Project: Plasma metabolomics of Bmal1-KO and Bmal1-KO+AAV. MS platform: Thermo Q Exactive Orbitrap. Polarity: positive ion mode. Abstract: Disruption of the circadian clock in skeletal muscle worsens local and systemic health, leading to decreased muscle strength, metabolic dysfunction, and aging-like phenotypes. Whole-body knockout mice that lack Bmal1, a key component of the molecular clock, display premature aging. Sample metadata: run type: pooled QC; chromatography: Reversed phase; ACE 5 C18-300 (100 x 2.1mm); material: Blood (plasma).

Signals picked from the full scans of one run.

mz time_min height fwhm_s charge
123.079 0.05 2.0e6 1 -
89.507 0.06 2.4e8 1 -
285.892 0.06 2.5e6 1 -
147.952 0.06 5.1e5 1 -
110.020 0.06 3.9e8 1 -
98.512 0.06 3.7e8 1 -
141.958 0.06 1.8e8 1 -
182.984 0.06 1.2e8 1 -
111.020 0.06 9.7e7 1 -
113.964 0.06 8.4e7 1 -
99.512 0.06 6.5e7 1 -
110.521 0.06 3.9e7 1 -
112.018 0.06 3.6e7 1 1
98.014 0.06 3.5e7 1 -
109.522 0.06 2.7e7 1 -
99.014 0.06 2.7e7 1 -
154.990 0.06 2.6e7 1 -
100.510 0.06 2.5e7 1 -
109.023 0.06 2.5e7 1 -
97.515 0.06 2.3e7 1 -
90.507 0.06 2.1e7 1 -
184.985 0.06 2.0e7 1 1
144.982 0.06 2.0e7 1 1
418.747 0.06 1.7e7 1 2
159.969 0.06 1.6e7 1 1
140.961 0.06 1.3e7 1 -
89.009 0.06 1.3e7 1 -
406.747 0.06 1.0e7 1 2
139.963 0.06 1.0e7 1 -
181.988 0.06 1.0e7 1 -
143.958 0.06 9.0e6 1 -
91.505 0.06 7.9e6 1 -
111.522 0.06 6.8e6 1 -
112.967 0.06 6.6e6 1 -
111.968 0.06 5.5e6 1 -
113.017 0.06 5.2e6 1 -
420.763 0.06 5.0e6 1 2
115.964 0.06 4.5e6 1 -
101.509 0.06 4.2e6 1 -
100.014 0.06 4.1e6 1 -
131.974 0.06 4.1e6 1 -
145.954 0.06 3.8e6 1 -
139.987 0.06 3.6e6 1 -
478.328 0.06 3.5e6 1 1
431.754 0.06 3.2e6 1 2
140.995 0.06 3.1e6 1 -
108.518 0.06 3.0e6 1 -
103.956 0.06 2.8e6 1 -
112.520 0.06 2.6e6 1 -
418.249 0.06 2.5e6 1 -
111.519 0.06 2.3e6 1 -
78.999 0.06 2.2e6 1 -
100.011 0.06 2.0e6 1 -
131.533 0.06 1.9e6 1 -
117.959 0.06 1.8e6 1 -
158.972 0.06 1.8e6 1 -
121.966 0.06 1.6e6 1 -
124.087 0.06 1.6e6 1 -
153.993 0.06 1.6e6 1 -
305.898 0.06 1.6e6 1 -
77.501 0.06 1.5e6 1 -
359.165 0.06 1.5e6 1 -
156.990 0.06 1.5e6 1 -
138.980 0.06 1.4e6 1 -
338.340 0.06 1.4e6 1 1
91.009 0.06 1.4e6 1 -
101.012 0.06 1.4e6 1 -
155.974 0.06 1.3e6 1 -
417.745 0.06 1.3e6 1 -
171.959 0.06 1.3e6 1 -
808.582 0.06 1.2e6 1 1
200.995 0.06 1.2e6 1 -
223.988 0.06 1.2e6 1 -
369.350 0.06 1.2e6 1 1
142.991 0.06 1.2e6 1 -
147.976 0.06 1.1e6 1 -
335.164 0.06 1.0e6 1 -
361.165 0.06 9.8e5 1 -
188.978 0.06 9.7e5 1 -
92.504 0.06 8.9e5 1 -
157.973 0.06 8.7e5 1 -
102.509 0.06 8.4e5 1 -
107.518 0.06 8.2e5 1 -
430.377 0.06 7.1e5 1 -
430.747 0.06 6.9e5 1 -
132.531 0.06 6.9e5 1 -
337.165 0.06 6.8e5 1 -
91.006 0.06 6.1e5 1 -
478.216 0.06 5.9e5 1 -
163.965 0.06 5.9e5 1 -
99.969 0.06 5.6e5 1 -
213.982 0.06 5.6e5 1 -
506.359 0.06 5.6e5 1 -
429.371 0.06 5.5e5 1 -
88.076 0.06 5.5e5 1 -
504.343 0.06 4.8e5 1 -
113.518 0.06 4.8e5 1 -
185.982 0.06 4.8e5 1 -
119.025 0.06 4.7e5 1 -
226.179 0.06 4.5e5 1 -
